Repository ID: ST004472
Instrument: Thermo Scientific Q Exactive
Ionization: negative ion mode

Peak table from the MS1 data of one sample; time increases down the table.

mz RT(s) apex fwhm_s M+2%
692.003 435 9.6e4 6 -
71.013 435 7.1e5 10 -
353.987 435 3.7e5 57 -
158.082 435 2.2e5 11 -
434.490 435 1.9e5 9 -
385.481 435 1.8e5 26 -
840.001 435 1.5e5 8 -
542.493 435 1.2e5 10 -
570.992 435 1.1e5 8 -
493.484 435 1.1e5 7 -
327.485 435 5.2e5 67 -
500.320 435 2.7e5 7 -
488.492 435 2.4e5 40 -
466.983 435 2.0e5 26 -
622.997 435 1.4e5 11 -
642.328 435 9.8e4 5 -
116.035 435 9.5e4 25 -
332.478 436 2.8e5 52 -
443.990 436 1.6e5 5 -
838.670 436 1.3e5 38 -
405.992 437 1.1e5 14 -
598.492 437 1.1e5 14 -
326.487 437 1.4e5 33 -
359.978 437 9.8e4 50 -
128.035 437 5.0e5 14 -
146.028 437 3.9e5 11 -
99.009 438 3.3e5 12 -
108.029 438 1.1e5 13 -
178.949 438 1.0e5 83 -
165.078 438 1.0e5 15 -
131.035 439 2.5e5 11 -
198.954 439 1.8e5 12 -
137.035 440 1.1e5 17 -
258.921 440 9.8e4 10 -
126.987 440 9.5e4 11 -
152.002 441 7.3e5 12 -
128.892 441 1.2e5 10 -
173.004 441 3.4e5 174 -
330.919 441 1.8e5 9 42
130.889 441 1.2e5 10 -
151.040 441 2.7e5 15 -
130.957 442 1.4e5 19 -
323.011 442 9.5e4 15 -
312.908 442 9.2e4 12 -
94.925 442 8.0e5 16 -
498.262 442 2.4e5 15 30
210.931 442 2.1e5 6 -
96.969 442 2.0e5 22 -
96.922 442 1.4e5 15 -
208.934 443 5.4e5 5 -
107.050 443 1.1e5 13 -
287.034 443 1.1e5 9 -
96.960 443 1.3e5 22 -
462.285 444 1.6e5 8 -
157.908 444 1.1e5 6 -
502.274 444 1.2e5 6 -
220.971 444 1.0e5 12 -
231.992 445 7.5e5 7 -
137.986 445 5.9e5 12 -
140.986 445 3.5e5 13 -
128.999 445 2.4e5 13 -
102.027 445 1.7e5 14 -
205.050 445 3.2e5 15 -
276.977 445 1.8e5 6 -
225.026 445 1.5e5 8 -
223.028 445 1.5e5 12 -
130.996 445 1.5e5 14 -
155.911 445 1.4e5 7 -
329.092 445 1.3e5 5 -
207.047 445 1.0e5 16 -
244.038 445 7.4e5 8 35
115.003 445 3.0e5 20 -
191.019 445 2.2e5 23 -
272.034 445 1.9e5 5 -
527.296 445 1.5e5 4 -
488.091 445 1.1e5 6 -
228.009 445 1.0e5 11 -
164.836 446 4.5e5 7 -
164.035 446 4.0e5 5 -
182.930 446 3.2e5 5 48
170.023 446 3.2e5 6 -
116.972 446 2.2e5 22 -
259.039 446 1.7e5 7 -
195.088 446 1.3e5 5 -
146.024 446 1.3e5 79 -
340.080 446 1.1e5 9 -
172.021 446 1.1e5 6 -
275.070 446 1.0e5 4 -
218.033 446 7.6e5 26 -
142.998 446 6.4e5 18 -
261.055 446 6.3e5 9 17
254.080 446 4.3e5 10 30
233.016 446 3.0e5 15 -
136.891 446 2.6e5 20 -
162.023 446 2.5e5 11 -
253.032 446 2.3e5 7 -
180.077 446 1.7e5 10 -
318.094 446 1.6e5 13 -
93.034 446 1.6e5 14 -
197.042 446 1.4e5 19 -
94.030 446 1.1e5 22 -
106.041 446 1.1e5 2 -
236.045 447 7.0e5 12 -
173.004 447 4.6e5 12 -
250.039 447 4.4e5 11 -
192.030 447 3.1e5 13 -
220.030 447 2.6e5 15 -
129.019 447 2.2e5 22 -
175.001 447 1.9e5 24 -
96.045 447 1.4e5 10 -
174.023 447 1.3e5 9 -
148.015 447 1.1e5 15 -
235.013 447 1.0e5 13 -
137.024 447 9.9e4 19 -
297.031 447 9.9e4 6 -
243.081 447 7.5e5 27 -
228.993 447 6.6e5 15 -
294.032 447 6.5e5 9 -
208.985 447 6.0e5 17 -
187.039 447 3.9e5 10 -
148.040 447 3.6e5 21 -
144.030 447 3.0e5 16 -
109.040 447 2.9e5 21 -
296.028 447 2.6e5 8 -
173.009 447 2.1e5 13 -
188.023 447 2.1e5 10 -
233.044 447 1.9e5 11 -
120.045 447 1.5e5 13 -
201.802 447 1.5e5 5 -
213.051 447 1.4e5 15 -
260.044 447 1.4e5 8 -
189.036 447 1.2e5 9 -
215.006 447 1.1e5 14 -
196.842 447 9.7e4 7 -
226.012 447 3.3e5 11 -
148.007 447 2.8e5 9 -
194.045 447 2.7e5 27 -
271.057 447 1.8e5 8 -
284.267 447 1.4e5 41 -
144.066 448 2.0e5 15 -
117.037 448 9.4e4 25 -
210.982 448 1.9e5 17 -
227.999 448 1.4e5 14 -
283.264 448 6.3e5 110 -
75.008 448 6.1e5 28 -
256.236 448 2.0e5 175 -
105.037 448 2.0e5 45 -
240.099 448 1.1e5 12 -
111.008 448 9.1e4 41 -
90.019 450 7.9e5 29 -
110.024 450 2.9e5 21 -
121.032 450 2.9e5 24 -
282.039 450 2.3e5 24 -
182.057 450 1.4e5 27 -
152.035 450 1.3e5 132 -
112.040 450 1.0e5 20 -
228.026 450 9.8e4 19 -
154.062 450 7.2e5 27 -
193.815 451 9.9e4 2 -
321.051 452 1.9e5 16 -
367.045 452 1.3e5 24 -
154.014 452 5.4e5 15 -
83.025 452 5.0e5 92 -
89.043 452 2.4e5 27 -
317.161 452 1.0e5 16 -
173.986 452 9.4e4 21 -
123.048 452 1.8e5 38 -
315.119 453 1.3e5 12 -
284.055 453 1.1e5 23 -
74.023 454 4.1e5 28 -
87.045 454 2.5e5 100 -
143.107 454 2.9e5 76 -
245.052 455 1.2e5 47 -
95.025 455 1.2e5 104 -
151.062 455 1.4e5 23 -
134.036 455 1.3e5 49 -
139.984 458 6.2e5 21 -
89.035 458 9.9e4 26 -
305.066 458 1.6e5 25 -
255.822 459 1.0e5 11 -
261.066 459 4.9e5 28 -
303.069 459 4.8e5 26 -
115.040 459 4.7e5 97 -
328.080 460 1.1e5 14 -
241.125 460 1.0e5 14 -
101.060 460 3.4e5 71 -
143.956 461 1.2e5 12 -
116.017 462 1.9e5 16 -
144.068 462 9.6e4 17 -
73.011 462 2.4e5 16 -
145.015 463 5.2e5 17 8
240.000 463 1.2e5 13 -
146.008 464 4.6e5 17 -
102.018 464 4.0e5 18 -
244.065 464 2.7e5 23 -
236.004 464 1.6e5 48 -
303.083 465 4.3e5 22 -
142.051 465 1.2e5 26 -
281.043 465 1.0e5 5 -
115.076 465 2.9e5 80 -
226.015 465 1.5e5 13 -
355.045 465 2.1e5 17 -
309.042 465 1.2e5 18 -
143.958 466 1.3e5 10 -
191.082 466 2.9e5 20 -
273.066 466 2.6e5 17 -
134.008 467 1.9e5 18 -
370.974 467 1.6e5 23 -
336.061 467 1.4e5 20 -
80.965 468 7.1e5 19 -
110.975 468 4.8e5 19 -
99.990 469 1.3e5 11 -
328.116 469 1.2e5 22 -
399.108 469 9.2e4 12 -
325.159 470 1.3e5 17 -
327.114 470 6.7e5 23 -
632.300 470 1.7e5 11 -
319.139 470 1.3e5 18 -
100.055 470 1.1e5 15 -
303.146 472 4.5e5 11 -
89.051 472 1.2e5 4 -
235.072 474 2.6e5 11 -
135.050 478 9.2e4 6 -
88.998 480 2.2e5 2 -
260.035 480 9.4e4 61 -
121.944 481 1.2e5 74 -
119.947 482 3.5e5 74 -
111.020 482 2.5e5 46 -
187.860 483 1.4e5 8 -
189.858 483 1.0e5 4 -
254.015 483 5.8e5 62 -
155.009 483 3.6e5 14 -
89.051 483 2.7e5 5 -
211.946 483 1.5e5 36 -
210.949 483 1.4e5 37 -
182.930 484 1.2e5 32 -
255.088 484 1.2e5 17 -
103.007 484 1.2e5 3 -
288.018 484 1.6e5 15 -
435.151 484 1.5e5 18 -
187.042 484 1.3e5 15 -
73.029 485 7.4e5 100 -
157.036 485 4.7e5 22 -
91.029 485 1.3e5 22 -
129.019 486 1.2e5 4 -
375.130 487 1.2e5 18 -
90.027 489 6.5e5 25 -
91.031 489 3.1e5 24 -
89.051 490 2.9e5 6 -
88.998 490 2.5e5 2 -
129.019 490 1.5e5 4 -
632.300 491 2.3e5 11 -
104.043 492 5.1e5 22 -
88.997 493 2.4e5 2 -
176.002 494 4.2e5 13 -
88.997 495 1.9e5 2 -
89.052 496 1.6e5 2 -
103.074 496 1.4e5 2 -
103.007 496 1.4e5 2 -
185.043 496 9.5e4 21 -
129.019 498 2.5e5 18 -
99.008 499 2.6e5 21 -
89.051 500 1.3e5 5 -
174.016 500 1.4e5 16 -
88.998 501 1.1e5 6 -
103.074 502 1.2e5 5 -
180.041 503 1.3e5 16 -
103.007 503 1.2e5 6 -
214.021 504 2.1e5 10 -
235.072 507 1.8e5 7 -
162.042 507 4.5e5 21 -
164.003 509 6.1e5 11 -
186.103 509 3.2e5 271 -
164.139 510 5.7e5 3 -
101.024 510 5.6e5 60 -
222.030 510 1.3e5 8 -
351.132 510 1.1e5 6 -
329.150 510 9.8e4 7 -
164.138 511 6.5e5 6 -
130.051 511 2.3e5 11 -
101.060 512 2.7e5 3 -
124.984 512 3.6e5 33 -
119.035 512 3.0e5 17 -
217.119 512 1.5e5 11 -
164.006 513 5.3e5 7 -
171.102 513 1.4e5 14 -
88.040 514 2.6e5 6 -
218.004 516 1.8e5 3 -
157.077 516 1.4e5 11 -
143.107 517 2.7e5 3 -
267.095 517 2.5e5 20 -
101.060 517 2.8e5 4 -
219.077 518 5.1e5 11 -
217.998 518 5.0e5 3 -
283.103 519 2.4e5 12 -
304.084 519 1.1e5 9 -
300.106 520 3.2e5 10 -
346.015 520 1.4e5 11 -
364.123 520 1.3e5 12 -
444.203 520 1.3e5 7 -
201.124 520 1.0e5 13 -
88.040 520 5.6e5 8 -
445.199 520 4.7e5 6 -
276.061 520 3.7e5 11 29
130.087 520 2.5e5 80 -
459.195 520 2.1e5 7 -
321.080 520 1.2e5 14 -
244.099 520 1.0e5 12 -
282.095 520 9.4e4 4 -
146.082 520 7.7e5 11 -
322.077 520 4.7e5 14 -
71.013 520 1.0e5 42 -
385.072 520 1.0e5 13 -
325.011 521 1.0e5 9 -
220.107 521 5.8e5 11 -
122.975 521 2.4e5 31 -
119.035 522 2.5e5 2 -
257.080 522 1.1e5 11 -
144.103 523 2.6e5 21 -
218.209 523 4.4e5 6 -
218.204 524 3.7e5 3 -
281.248 524 1.1e5 5 -
103.040 525 2.8e5 31 -
181.073 525 1.4e5 9 -
164.137 525 4.7e5 3 -
218.003 526 1.7e5 5 -
267.073 527 2.4e5 34 11
194.045 527 2.3e5 11 -
199.037 529 2.4e5 10 -
105.989 529 5.6e5 97 -
209.949 530 2.8e5 15 -
262.057 532 9.6e4 9 -
148.048 532 2.3e5 26 -
130.135 532 3.3e5 2 -
142.066 533 9.9e4 25 -
203.174 534 1.2e5 7 -
72.009 534 9.6e4 2 -
242.150 534 9.2e4 12 -
74.024 535 1.1e5 4 -
261.041 535 1.6e5 21 -
288.060 535 1.2e5 21 -
285.085 536 1.8e5 25 -
249.097 536 1.4e5 8 -
116.050 536 3.6e5 15 -
130.051 536 1.5e5 2 -
218.204 536 1.2e5 11 -
174.077 536 9.3e4 8 -
139.014 537 9.1e4 10 -
255.118 537 1.1e5 8 -
158.061 538 4.3e5 26 -
119.035 538 4.2e5 17 -
83.025 538 3.0e5 3 -
246.074 539 7.2e5 27 -
379.171 539 1.2e5 6 -
173.004 539 1.1e5 18 -
295.166 539 1.0e5 18 -
203.177 539 9.6e4 10 -
260.023 539 2.0e5 8 -
137.035 539 6.6e5 8 -
437.213 539 2.1e5 8 -
218.208 540 1.2e5 4 -
148.048 540 3.5e5 7 -
72.009 540 9.4e4 5 -
93.046 540 3.7e5 8 -
115.040 540 3.3e5 3 -
249.049 540 1.4e5 20 -
202.991 540 1.1e5 5 -
390.143 541 1.3e5 15 -
217.999 541 1.3e5 9 -
368.161 541 1.2e5 15 -
165.006 541 1.0e5 14 -
130.136 541 5.1e5 3 -
148.048 541 3.3e5 10 -
130.051 541 5.7e5 5 -
118.066 541 1.2e5 21 -
115.040 542 3.5e5 5 -
74.024 542 2.3e5 7 -
167.013 542 1.4e5 11 -
218.002 542 9.1e4 3 -
165.068 542 3.6e5 21 -
119.050 542 1.4e5 24 -
329.150 542 1.3e5 16 -
271.047 543 2.7e5 14 -
180.980 543 1.2e5 10 -
74.024 543 2.6e5 10 -
222.030 543 1.4e5 23 -
351.132 543 2.1e5 16 -
236.004 543 1.0e5 40 -
119.035 544 4.1e5 7 -
105.989 544 5.6e5 6 -
317.148 544 2.1e5 16 -
135.971 544 2.1e5 28 -
332.144 544 1.7e5 8 -
306.083 544 1.3e5 25 -
260.059 545 3.6e5 22 -
215.103 545 2.9e5 10 -
167.065 545 1.2e5 15 -
83.025 545 3.2e5 5 -
154.947 545 1.1e5 21 -
142.020 545 2.8e5 105 -
